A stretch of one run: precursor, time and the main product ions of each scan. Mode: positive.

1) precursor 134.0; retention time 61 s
71.9 = 3091
89.0 = 3953
98.0 = 3855
99.0 = 2325
104.9 = 997
107.0 = 2059
116.0 = 10000
116.0 = 1794
116.9 = 1561
118.0 = 2225
121.1 = 2491
122.4 = 864
124.6 = 1594
125.0 = 9302
125.5 = 3821
134.0 = 9834
134.1 = 897
134.4 = 1063

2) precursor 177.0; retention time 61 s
102.0 = 3083
120.0 = 1865
121.0 = 2073
122.9 = 7900
134.9 = 1554
139.0 = 4897
141.0 = 5776
142.0 = 2098
151.0 = 3420
157.0 = 6294
159.0 = 9092
160.0 = 2410
161.0 = 1528
169.0 = 1710
171.0 = 1528
173.0 = 1632
175.0 = 5361
177.0 = 10000

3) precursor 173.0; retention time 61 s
98.0 = 2734
104.0 = 3035
108.5 = 3035
111.0 = 3035
116.9 = 7139
118.9 = 3120
134.0 = 7778
134.5 = 3718
134.5 = 2949
134.9 = 9531
135.0 = 2820
139.0 = 5981
141.9 = 3120
143.0 = 5640
153.0 = 4146
157.0 = 10000
167.8 = 2905
173.0 = 4915

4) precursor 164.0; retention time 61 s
98.0 = 4648
98.5 = 1174
107.0 = 3171
107.5 = 1158
116.0 = 3020
116.9 = 1141
121.0 = 1225
125.0 = 5820
126.0 = 1292
128.9 = 1208
134.0 = 10000
134.9 = 3154
135.0 = 1761
143.0 = 3206
143.5 = 1174
145.0 = 1225
157.0 = 1343
164.0 = 1896

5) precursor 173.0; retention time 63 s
98.5 = 1637
107.0 = 1663
107.5 = 3118
116.0 = 3274
116.9 = 2883
125.0 = 10000
134.0 = 8726
134.5 = 1818
134.9 = 5352
136.9 = 2078
139.0 = 4390
141.0 = 2312
143.0 = 2625
143.5 = 1896
153.0 = 5664
157.0 = 6079
162.0 = 1663
164.0 = 2363

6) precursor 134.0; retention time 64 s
89.0 = 1927
93.1 = 1693
98.0 = 1588
99.0 = 1198
107.0 = 10000
108.0 = 2917
112.0 = 1641
115.3 = 1432
116.0 = 4739
116.5 = 2839
116.9 = 6069
119.0 = 1537
120.9 = 1250
121.1 = 1042
125.0 = 6226
125.5 = 2656
131.9 = 1042
134.0 = 9194

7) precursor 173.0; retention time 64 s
96.0 = 1578
98.0 = 2932
107.0 = 1630
116.0 = 3132
116.9 = 5415
117.9 = 2406
125.0 = 3584
134.0 = 5967
134.5 = 2006
134.9 = 7217
139.0 = 3809
143.0 = 10000
144.0 = 1730
153.0 = 4937
153.9 = 1680
157.0 = 7593
160.9 = 1604
173.0 = 2932

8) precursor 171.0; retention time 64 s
89.0 = 2715
98.5 = 1853
112.6 = 2045
116.0 = 2588
116.9 = 9170
125.0 = 3513
134.0 = 5942
134.5 = 2556
134.9 = 10000
135.9 = 2683
136.9 = 3066
143.0 = 3481
146.4 = 2013
153.0 = 5942
154.0 = 2747
155.0 = 1885
164.0 = 2333
171.0 = 3674

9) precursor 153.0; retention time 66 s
89.0 = 2393
107.0 = 1993
110.0 = 2094
116.5 = 532
116.9 = 698
116.9 = 6113
117.9 = 1163
118.9 = 897
120.7 = 930
134.0 = 2358
134.9 = 10000
135.0 = 1694
135.1 = 1794
136.1 = 3289
143.0 = 565
153.0 = 2059

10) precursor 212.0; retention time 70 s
98.0 = 1731
107.0 = 2939
108.0 = 1572
116.0 = 4146
125.0 = 4441
126.0 = 3052
129.0 = 1504
134.0 = 10000
134.9 = 2028
136.9 = 1641
143.0 = 5127
150.0 = 1686
164.0 = 4260
165.1 = 1663
168.9 = 2529
191.9 = 1823
203.9 = 1617
212.2 = 1549

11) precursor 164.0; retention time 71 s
89.0 = 2942
90.0 = 1747
98.0 = 1505
98.0 = 1211
99.0 = 1418
107.0 = 3425
116.0 = 2371
125.0 = 10000
127.9 = 1315
134.0 = 7129
134.5 = 2007
134.9 = 1575
135.0 = 2646
143.0 = 5396
144.0 = 1281
153.0 = 1609
155.0 = 2163
157.0 = 1367

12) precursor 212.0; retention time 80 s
107.0 = 3318
116.0 = 2625
117.0 = 1732
125.0 = 2798
125.5 = 1857
134.0 = 10000
134.9 = 2377
136.5 = 1980
143.0 = 4529
144.0 = 1832
144.0 = 1857
147.0 = 1708
155.0 = 1956
164.0 = 3391
168.9 = 2004
173.0 = 3291
175.0 = 2252
194.9 = 2847

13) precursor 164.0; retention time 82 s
89.0 = 1755
98.0 = 6753
98.5 = 1888
108.0 = 3430
116.0 = 3086
116.0 = 1595
116.5 = 1622
117.0 = 1809
125.0 = 4814
127.9 = 2021
134.0 = 7021
134.5 = 2048
136.0 = 1968
136.9 = 2394
143.0 = 10000
143.5 = 1835
144.0 = 3882
164.0 = 1809

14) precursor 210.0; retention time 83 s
98.0 = 2090
107.0 = 4470
111.0 = 1897
116.0 = 5854
125.0 = 3665
125.5 = 2539
127.9 = 1962
134.0 = 10000
134.9 = 4211
143.0 = 7783
146.0 = 2025
146.9 = 2573
154.1 = 2379
168.9 = 2959
178.9 = 3022
181.9 = 1929
199.9 = 1993
200.9 = 2090

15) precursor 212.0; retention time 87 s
98.0 = 4126
107.0 = 2507
107.5 = 4785
116.0 = 8286
116.5 = 4026
119.9 = 2344
125.0 = 2507
126.0 = 2507
134.0 = 10000
134.9 = 4324
135.0 = 2344
143.0 = 6206
144.0 = 2739
146.0 = 2673
153.0 = 3267
154.5 = 2443
164.0 = 2443
173.0 = 3367

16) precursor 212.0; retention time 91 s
89.0 = 3838
107.0 = 1831
116.0 = 3284
124.9 = 1976
125.0 = 7095
133.9 = 1919
134.0 = 10000
143.0 = 5347
146.0 = 1774
153.0 = 1890
155.5 = 1976
168.9 = 2761
173.0 = 2209
174.0 = 1802
178.9 = 2761
189.0 = 1948
191.9 = 2035
194.9 = 2413

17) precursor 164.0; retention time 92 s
89.5 = 1182
104.0 = 1147
107.0 = 2363
114.5 = 1078
116.0 = 1713
117.0 = 1096
120.1 = 1078
125.0 = 3733
134.0 = 10000
134.9 = 1096
135.0 = 1199
136.9 = 1113
139.0 = 1113
140.0 = 1165
143.0 = 3989
144.0 = 1284
150.9 = 1182
164.0 = 1301

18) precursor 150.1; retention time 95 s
94.1 = 667
107.1 = 864
116.9 = 955
117.1 = 712
120.1 = 2197
121.1 = 773
131.1 = 879
131.1 = 379
133.1 = 697
134.1 = 4741
134.9 = 1758
135.1 = 10000
136.1 = 803
137.0 = 909
137.5 = 561
138.0 = 1076
148.1 = 970
150.1 = 1470

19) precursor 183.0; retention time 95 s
89.0 = 1849
99.0 = 2708
107.0 = 1849
116.0 = 4934
116.9 = 3486
117.0 = 2681
125.0 = 3618
126.0 = 1716
129.0 = 1716
134.0 = 10000
135.0 = 2091
139.0 = 1770
143.0 = 2386
146.0 = 1849
153.0 = 3083
154.4 = 1770
164.0 = 2010
173.5 = 2172

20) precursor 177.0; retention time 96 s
102.0 = 2537
116.0 = 1343
121.0 = 2388
122.9 = 6270
126.0 = 1385
135.9 = 1259
139.0 = 3945
139.9 = 1279
141.0 = 8125
143.0 = 2025
151.0 = 1385
152.0 = 1428
157.0 = 3965
158.0 = 1237
159.0 = 10000
171.0 = 1322
175.0 = 7056
177.0 = 6992

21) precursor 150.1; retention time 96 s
108.1 = 926
116.9 = 1666
120.1 = 2268
120.8 = 370
120.9 = 1482
121.1 = 1204
122.1 = 1412
123.0 = 1273
134.1 = 4189
134.6 = 486
134.7 = 926
135.1 = 10000
135.1 = 463
136.1 = 1343
136.2 = 741
137.1 = 972
150.1 = 3818

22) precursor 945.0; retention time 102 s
174.0 = 1236
217.2 = 3652
655.0 = 3314
655.5 = 1461
658.1 = 1910
672.2 = 1685
679.7 = 1854
760.6 = 2303
771.7 = 2303
789.6 = 2584
817.7 = 2079
831.7 = 2134
852.7 = 1292
864.0 = 2416
869.0 = 1516
875.8 = 2922
876.6 = 2079
945.0 = 10000

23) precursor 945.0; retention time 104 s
89.9 = 1111
108.0 = 2675
691.2 = 1935
719.7 = 700
723.0 = 2963
741.6 = 1729
803.4 = 782
805.6 = 1399
849.7 = 988
903.1 = 1317
927.0 = 1194
935.9 = 1070
945.0 = 10000
945.1 = 1111

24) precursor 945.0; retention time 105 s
60.5 = 2500
490.1 = 3157
742.2 = 8289
788.6 = 6578
836.1 = 2500
840.7 = 2500
863.7 = 5658
864.7 = 8025
892.1 = 2895
945.0 = 10000
945.1 = 5394
945.2 = 3815

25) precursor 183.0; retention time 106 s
98.0 = 1693
98.0 = 1881
101.0 = 1975
104.0 = 2037
107.0 = 3699
107.5 = 1693
116.0 = 3606
117.0 = 2225
125.0 = 3823
129.0 = 2319
134.0 = 10000
135.0 = 2195
143.0 = 2069
155.0 = 2979
157.0 = 2351
169.2 = 2351
173.0 = 2163
178.9 = 2131

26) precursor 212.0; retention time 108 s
89.0 = 2883
98.0 = 3210
107.0 = 2930
116.0 = 6489
116.9 = 1837
125.0 = 6885
134.0 = 10000
134.9 = 3604
143.0 = 3350
144.0 = 1581
144.5 = 1534
147.4 = 1860
153.0 = 2000
164.0 = 3442
173.0 = 2720
175.0 = 1976
178.9 = 1814
185.0 = 1534

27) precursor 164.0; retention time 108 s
98.0 = 3223
99.0 = 1600
107.0 = 3552
116.0 = 7563
125.0 = 5107
130.4 = 1492
134.0 = 10000
135.5 = 1514
136.9 = 1600
138.5 = 1426
143.0 = 1622
143.0 = 6030
143.5 = 4233
144.0 = 3289
146.0 = 1536
146.4 = 1776
156.5 = 1536
164.1 = 1448

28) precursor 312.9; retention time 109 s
136.0 = 1895
195.4 = 1895
198.9 = 2578
202.9 = 2361
207.9 = 1832
209.0 = 2081
222.0 = 1895
225.1 = 1832
240.9 = 1925
241.4 = 1925
256.9 = 1863
258.9 = 3230
259.9 = 1987
261.4 = 1957
276.9 = 10000
279.9 = 1895
286.9 = 1863
292.9 = 2578

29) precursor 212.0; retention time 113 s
89.0 = 3965
89.5 = 2173
98.0 = 2000
107.0 = 4172
112.9 = 2035
116.0 = 8481
116.9 = 3069
125.0 = 10000
125.1 = 2000
134.0 = 5864
134.9 = 3760
136.9 = 2275
143.0 = 8726
144.0 = 2241
153.0 = 4275
155.0 = 2517
164.0 = 2103
173.0 = 2413

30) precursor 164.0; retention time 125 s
89.0 = 1354
98.0 = 2445
107.0 = 3188
108.0 = 1354
109.5 = 1616
116.0 = 2947
118.9 = 1484
125.0 = 6201
126.0 = 2314
134.0 = 10000
134.5 = 1420
135.0 = 2554
136.9 = 1484
143.0 = 4868
143.5 = 1877
153.0 = 3777
155.0 = 1420
164.0 = 2402

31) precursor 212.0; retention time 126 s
90.0 = 1131
98.0 = 1360
98.0 = 1237
98.5 = 1572
107.0 = 2632
116.0 = 1979
125.0 = 3074
134.0 = 10000
134.5 = 2810
134.9 = 1255
135.0 = 1891
137.9 = 1395
143.0 = 2510
153.0 = 1520
156.0 = 1183
157.0 = 1219
173.0 = 2527
194.9 = 1149

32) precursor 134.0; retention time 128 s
89.0 = 2048
89.0 = 887
97.3 = 887
97.8 = 1071
98.0 = 1713
98.0 = 1774
107.0 = 2048
107.5 = 1774
116.0 = 4097
116.0 = 1376
116.5 = 1499
116.9 = 4771
117.5 = 1009
118.9 = 2385
125.0 = 2568
125.5 = 2294
126.0 = 2080
134.0 = 10000

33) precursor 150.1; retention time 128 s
104.1 = 1241
104.9 = 1241
108.1 = 1340
111.0 = 1514
116.9 = 2581
117.0 = 1910
120.1 = 2283
121.1 = 1166
122.1 = 1266
125.0 = 1266
134.1 = 3499
134.9 = 2629
135.1 = 10000
135.1 = 1638
135.4 = 1141
136.1 = 2729
139.1 = 1166
150.1 = 2754

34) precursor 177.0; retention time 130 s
98.0 = 1168
121.0 = 1476
121.4 = 1229
122.0 = 1086
122.9 = 4038
139.0 = 5737
141.0 = 10000
143.0 = 1292
151.0 = 1639
155.0 = 1168
157.0 = 4468
159.0 = 5449
160.0 = 1086
161.0 = 1292
169.0 = 2234
174.0 = 1107
175.0 = 3013
177.0 = 8115

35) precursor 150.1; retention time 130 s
72.5 = 1055
91.1 = 1458
107.1 = 1156
116.9 = 1658
119.1 = 1558
120.1 = 5654
121.1 = 1382
122.1 = 2186
132.1 = 1080
134.1 = 6758
134.9 = 2764
135.1 = 10000
136.1 = 1382
136.7 = 1206
137.2 = 955
144.1 = 603
148.1 = 1382
150.1 = 1130

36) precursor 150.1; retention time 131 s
106.1 = 1277
116.9 = 1797
117.4 = 378
120.1 = 1252
124.1 = 591
132.1 = 638
134.1 = 5957
134.9 = 1040
135.0 = 1726
135.1 = 10000
135.9 = 402
137.2 = 945
139.0 = 1064
142.9 = 544
143.9 = 1300
148.1 = 875
150.1 = 2009

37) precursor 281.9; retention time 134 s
128.0 = 2290
149.0 = 2129
156.4 = 2225
184.9 = 2194
187.9 = 2064
204.9 = 2323
212.9 = 2225
225.9 = 2451
234.9 = 2129
235.9 = 2644
236.6 = 2097
237.9 = 3484
244.0 = 2419
244.9 = 2355
245.9 = 2808
248.9 = 2258
259.9 = 2549
263.9 = 10000

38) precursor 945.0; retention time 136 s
658.8 = 2879
767.0 = 2640
785.4 = 5039
901.3 = 2320
928.1 = 1279
944.8 = 3040
945.0 = 10000
945.2 = 1999

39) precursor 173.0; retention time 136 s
107.0 = 3743
113.0 = 3186
116.0 = 3713
116.9 = 2603
125.0 = 7808
125.1 = 2222
125.5 = 4329
134.0 = 10000
134.5 = 5557
134.9 = 4211
135.0 = 3479
135.0 = 2837
135.9 = 2251
135.9 = 2427
139.0 = 5410
143.0 = 5322
153.0 = 4707
157.0 = 9326

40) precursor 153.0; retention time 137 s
89.0 = 1750
109.1 = 504
116.9 = 10000
117.0 = 653
134.9 = 4036
135.9 = 1246
136.1 = 1365
136.1 = 1157
142.3 = 653
153.0 = 1306

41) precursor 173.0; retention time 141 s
98.0 = 2817
107.0 = 1755
107.5 = 1980
116.0 = 4939
116.5 = 1592
116.9 = 5469
121.0 = 1571
125.0 = 5610
134.0 = 9775
134.5 = 2163
134.9 = 4124
139.0 = 6348
143.0 = 4124
153.0 = 3816
155.5 = 2347
157.0 = 10000
164.1 = 1592
171.0 = 2449

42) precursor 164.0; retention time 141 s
89.5 = 1711
98.0 = 2988
107.0 = 3157
107.5 = 1711
116.0 = 4241
125.0 = 4651
125.5 = 2578
134.0 = 10000
134.9 = 3108
135.0 = 3445
135.1 = 1663
136.0 = 1663
143.0 = 8359
146.0 = 1687
152.0 = 1663
155.0 = 1783
156.0 = 1638
164.0 = 1855

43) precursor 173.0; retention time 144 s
89.0 = 3752
98.0 = 2324
98.5 = 1578
99.0 = 1898
107.0 = 4775
116.0 = 2686
116.9 = 3711
125.0 = 2856
134.0 = 7397
134.9 = 5244
135.0 = 1620
135.0 = 2537
136.9 = 1770
139.0 = 5503
143.0 = 6821
153.0 = 3518
155.0 = 2239
157.0 = 10000

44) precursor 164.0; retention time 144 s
89.0 = 2734
90.0 = 1294
98.0 = 2505
107.0 = 1503
108.0 = 1691
116.0 = 4302
116.9 = 1796
117.0 = 1440
125.0 = 10000
130.0 = 1523
134.0 = 6577
134.5 = 2651
136.9 = 2296
143.0 = 4385
143.5 = 2588
153.0 = 3445
164.0 = 2756
164.1 = 1378

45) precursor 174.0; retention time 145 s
98.0 = 1741
107.0 = 3010
116.0 = 4402
116.5 = 1493
125.0 = 4229
126.7 = 1816
134.0 = 3083
134.9 = 4055
135.0 = 2164
136.9 = 1542
139.0 = 6245
143.0 = 3481
144.0 = 2040
153.0 = 2612
157.0 = 10000
158.0 = 1791
160.9 = 1617
163.0 = 1642

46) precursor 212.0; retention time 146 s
98.0 = 1729
107.0 = 4292
108.5 = 1103
116.0 = 2847
116.5 = 999
121.0 = 1163
125.0 = 3025
125.5 = 984
134.0 = 10000
134.5 = 1013
135.0 = 954
143.0 = 3518
144.0 = 1342
157.0 = 1013
164.0 = 954
183.0 = 1013
200.9 = 1103
209.0 = 999

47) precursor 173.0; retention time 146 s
89.0 = 5938
107.0 = 3374
107.5 = 1663
108.0 = 1710
116.9 = 3206
121.0 = 1971
125.0 = 5532
128.9 = 1781
134.0 = 7861
134.5 = 2517
134.9 = 5034
135.0 = 3967
136.9 = 2303
139.0 = 9761
143.0 = 5366
153.0 = 3801
157.0 = 10000
164.0 = 1733

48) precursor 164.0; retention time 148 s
98.0 = 2751
98.5 = 1555
102.0 = 1555
107.0 = 1914
116.0 = 6074
116.9 = 2416
117.0 = 1698
125.0 = 4856
134.0 = 10000
134.5 = 2465
134.9 = 2512
136.9 = 1937
143.0 = 4043
143.5 = 2129
146.0 = 1698
155.0 = 1842
156.0 = 1603
164.0 = 1578

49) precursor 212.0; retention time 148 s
107.0 = 2505
116.0 = 4053
116.9 = 1918
125.0 = 4119
134.0 = 10000
134.5 = 2396
134.9 = 2244
136.9 = 1569
143.0 = 6494
143.5 = 2091
146.0 = 1591
153.0 = 2440
155.0 = 2048
164.5 = 1699
165.4 = 1786
168.9 = 2615
173.0 = 2766
191.9 = 1852

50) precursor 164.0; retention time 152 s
89.0 = 3503
90.5 = 1658
98.0 = 4866
107.0 = 3127
116.0 = 3022
116.5 = 1711
116.9 = 1577
120.1 = 1550
125.0 = 5400
125.9 = 1844
129.0 = 1658
134.0 = 9253
134.9 = 3662
135.0 = 1604
143.0 = 10000
144.0 = 1685
150.2 = 2139
153.0 = 1738

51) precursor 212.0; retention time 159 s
98.0 = 1881
107.5 = 1649
116.0 = 4666
125.0 = 6211
129.0 = 1830
134.0 = 10000
134.5 = 1700
135.0 = 1624
143.0 = 4382
157.0 = 2062
161.4 = 1624
162.0 = 1985
164.9 = 1855
177.1 = 1934
179.6 = 1779
184.9 = 1700
186.9 = 1624
201.9 = 1675

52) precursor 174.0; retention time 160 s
101.1 = 2015
107.0 = 2015
120.0 = 1713
125.0 = 4861
129.0 = 1587
134.0 = 7861
134.9 = 4409
136.9 = 1763
139.0 = 8340
140.0 = 3149
141.0 = 2317
143.0 = 6123
145.9 = 1940
157.0 = 10000
158.0 = 2695
163.0 = 1587
164.0 = 2695
165.0 = 1788

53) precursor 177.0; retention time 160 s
101.9 = 2362
109.0 = 1304
116.0 = 1222
121.0 = 1772
122.9 = 6108
123.9 = 1141
139.0 = 3320
140.0 = 1527
141.0 = 4907
142.0 = 1304
146.0 = 1161
151.0 = 2852
153.0 = 2383
157.0 = 4419
158.0 = 1141
159.0 = 10000
175.0 = 2771
177.0 = 8369

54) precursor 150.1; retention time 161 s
92.0 = 814
98.5 = 1501
101.0 = 1094
104.0 = 1145
104.0 = 1247
106.1 = 1476
107.1 = 1221
108.1 = 967
116.9 = 1375
120.1 = 4734
120.9 = 1094
133.1 = 891
134.1 = 9238
134.9 = 687
135.1 = 10000
135.8 = 560
136.1 = 1298
150.1 = 2876

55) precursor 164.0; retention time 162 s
99.0 = 1947
107.0 = 2747
116.0 = 2080
116.9 = 2612
125.0 = 10000
126.0 = 1974
134.0 = 7705
134.5 = 1893
134.9 = 2373
135.0 = 1787
136.9 = 4346
143.0 = 5122
143.5 = 3254
144.5 = 1947
153.0 = 2480
153.0 = 1760
154.5 = 1733
164.0 = 2986

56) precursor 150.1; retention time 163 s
63.7 = 928
93.1 = 643
94.1 = 1214
104.0 = 1500
104.1 = 1310
105.1 = 1405
116.0 = 905
119.1 = 1453
120.1 = 1428
134.1 = 9121
134.9 = 1238
135.0 = 1071
135.1 = 10000
135.2 = 571
136.1 = 2285
137.1 = 905
150.1 = 4714
150.2 = 1500

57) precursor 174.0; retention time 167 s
98.0 = 2708
102.0 = 2444
107.0 = 2632
116.0 = 4812
122.0 = 2406
132.3 = 2668
134.0 = 7144
134.5 = 2632
136.5 = 2330
139.0 = 9023
141.0 = 2781
143.0 = 5488
153.0 = 3420
157.0 = 10000
158.0 = 3835
159.0 = 4136
164.0 = 4399
171.0 = 2444

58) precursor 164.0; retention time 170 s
98.0 = 2561
98.5 = 1664
107.0 = 1290
108.0 = 1196
108.0 = 1533
116.0 = 1290
121.0 = 1458
125.0 = 3926
128.0 = 1309
129.9 = 1421
134.0 = 10000
134.9 = 1234
134.9 = 1327
135.0 = 2542
135.1 = 1495
143.0 = 3665
143.5 = 1439
153.0 = 1832

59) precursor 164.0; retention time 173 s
89.0 = 1635
98.0 = 3926
101.0 = 1586
107.0 = 1683
115.0 = 1512
116.0 = 3318
125.0 = 4878
134.0 = 10000
137.0 = 1561
142.0 = 1537
143.0 = 6123
145.0 = 1586
146.0 = 2146
146.1 = 1512
148.0 = 1854
148.3 = 1586
153.0 = 2366
154.0 = 1610

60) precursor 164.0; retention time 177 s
85.0 = 1746
89.0 = 2101
90.0 = 1775
98.0 = 2278
104.0 = 1893
107.0 = 3728
116.0 = 3167
122.0 = 3640
125.0 = 3757
126.0 = 3936
134.0 = 10000
134.9 = 1835
135.0 = 3284
143.0 = 3728
143.5 = 2278
153.1 = 1953
164.0 = 4260
164.1 = 2722

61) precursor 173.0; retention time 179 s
89.0 = 2394
93.1 = 2642
98.5 = 2289
116.0 = 2324
116.9 = 3804
125.0 = 3767
134.0 = 10000
134.9 = 6899
135.0 = 2218
135.0 = 2642
137.0 = 2888
139.0 = 5386
143.0 = 5176
143.1 = 2571
144.0 = 2218
153.0 = 2922
157.0 = 5244
167.0 = 2429

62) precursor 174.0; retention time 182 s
98.0 = 2903
107.5 = 2903
114.0 = 2742
116.0 = 2903
117.5 = 3105
121.0 = 2822
125.0 = 4597
128.4 = 2622
134.0 = 10000
135.9 = 2622
136.9 = 2944
139.0 = 4275
139.9 = 3589
143.0 = 4355
150.0 = 2822
157.0 = 8833
164.0 = 2864
174.0 = 2661

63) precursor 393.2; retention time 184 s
149.0 = 3916
260.9 = 1750
272.9 = 2250
276.9 = 2612
277.9 = 2306
278.9 = 1777
298.4 = 1750
311.8 = 1862
312.9 = 2500
319.4 = 1917
330.9 = 3445
336.2 = 1750
338.9 = 3140
351.3 = 1722
352.9 = 3027
354.9 = 3000
366.3 = 1666
393.2 = 10000

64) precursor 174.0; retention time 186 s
89.0 = 1378
98.0 = 1378
100.0 = 2103
107.0 = 1472
116.0 = 2966
117.0 = 1659
123.0 = 1892
131.1 = 1472
134.0 = 3062
134.0 = 1682
134.5 = 1823
135.0 = 1378
136.9 = 1401
139.0 = 7661
143.0 = 1892
155.0 = 2009
157.0 = 10000
171.0 = 4229

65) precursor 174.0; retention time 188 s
61.9 = 2250
98.0 = 2428
107.0 = 2214
116.9 = 2500
117.0 = 2428
123.0 = 2930
125.0 = 6499
135.5 = 2537
139.0 = 3501
141.0 = 3035
143.0 = 2428
148.0 = 2644
154.0 = 2179
157.0 = 10000
158.0 = 2214
158.7 = 2644
165.0 = 2285
166.0 = 2214

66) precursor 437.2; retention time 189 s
130.1 = 874
167.1 = 720
227.5 = 900
252.9 = 745
272.1 = 784
297.9 = 694
300.9 = 900
334.4 = 745
349.9 = 784
356.8 = 694
361.0 = 694
365.1 = 745
365.9 = 758
366.9 = 951
386.0 = 681
388.4 = 681
396.9 = 694
437.2 = 10000

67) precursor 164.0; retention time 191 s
98.0 = 4829
108.0 = 1919
116.0 = 6934
116.9 = 2106
122.0 = 2013
125.0 = 10000
125.5 = 2043
134.0 = 1951
134.0 = 5635
134.9 = 2600
135.0 = 2106
135.1 = 3281
136.9 = 2664
140.4 = 2013
143.0 = 8481
143.5 = 2198
146.0 = 1981
164.0 = 3096

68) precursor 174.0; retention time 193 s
113.0 = 1499
116.0 = 1655
116.5 = 1410
116.9 = 1432
121.1 = 1566
125.0 = 1722
125.5 = 1879
129.1 = 1677
131.0 = 1924
134.0 = 6533
134.9 = 1454
135.0 = 1454
139.0 = 4922
143.0 = 5747
146.0 = 1432
157.0 = 10000
164.0 = 1566
171.5 = 1410

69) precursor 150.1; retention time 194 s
94.1 = 1434
95.1 = 1185
97.1 = 1143
105.1 = 915
106.1 = 1019
109.0 = 1248
116.3 = 811
116.9 = 831
119.1 = 998
120.1 = 3784
124.1 = 1310
133.1 = 1185
134.1 = 9458
135.1 = 10000
136.1 = 2974
137.0 = 1227
138.9 = 1102
150.1 = 1039

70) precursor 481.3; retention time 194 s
91.0 = 2183
212.9 = 2898
304.0 = 2085
307.9 = 1694
308.9 = 2247
319.4 = 1792
339.2 = 1824
349.9 = 1921
356.4 = 1792
370.9 = 2052
378.5 = 1954
386.4 = 1921
389.4 = 2117
389.8 = 1694
438.8 = 1921
441.8 = 1890
460.8 = 1857
481.3 = 10000

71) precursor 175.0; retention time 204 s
94.9 = 1285
98.5 = 1344
107.0 = 2169
116.9 = 1670
121.0 = 2053
122.9 = 5449
128.3 = 1305
134.0 = 1382
134.5 = 1229
134.9 = 1919
136.9 = 1190
139.0 = 3186
141.0 = 3301
143.0 = 1305
144.0 = 1229
157.0 = 7275
159.0 = 4492
175.0 = 10000

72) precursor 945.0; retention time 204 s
138.0 = 3730
575.7 = 2619
581.8 = 2381
670.9 = 5080
780.5 = 2222
792.1 = 3016
871.8 = 2619
875.6 = 5318
894.6 = 2381
926.5 = 3016
941.4 = 1350
942.1 = 1587
943.3 = 1587
945.0 = 10000
945.0 = 9762
945.4 = 1428

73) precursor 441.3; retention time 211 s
116.1 = 5820
117.1 = 1149
132.0 = 1093
159.2 = 1149
185.2 = 10000
186.2 = 1940
213.2 = 7119
214.2 = 1187
216.1 = 1055
227.2 = 1676
229.2 = 5405
292.4 = 1187
366.9 = 1243
367.4 = 1111
370.4 = 1243
392.3 = 1149
397.8 = 1149
398.2 = 1469

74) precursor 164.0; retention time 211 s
89.0 = 3071
98.0 = 3596
98.0 = 2018
98.5 = 1989
107.0 = 4561
107.1 = 2018
116.0 = 3596
117.5 = 1871
119.1 = 1989
125.0 = 2135
125.0 = 5586
125.5 = 2164
126.0 = 1930
134.0 = 10000
143.0 = 6025
149.1 = 1871
164.0 = 2192
164.1 = 4648

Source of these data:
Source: Acropora yongei
MS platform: maXis
Run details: extract: 70% methanol; material: coral tissue extract; method: C18 UPLC, positive ESI, maXis Q-TOF
Data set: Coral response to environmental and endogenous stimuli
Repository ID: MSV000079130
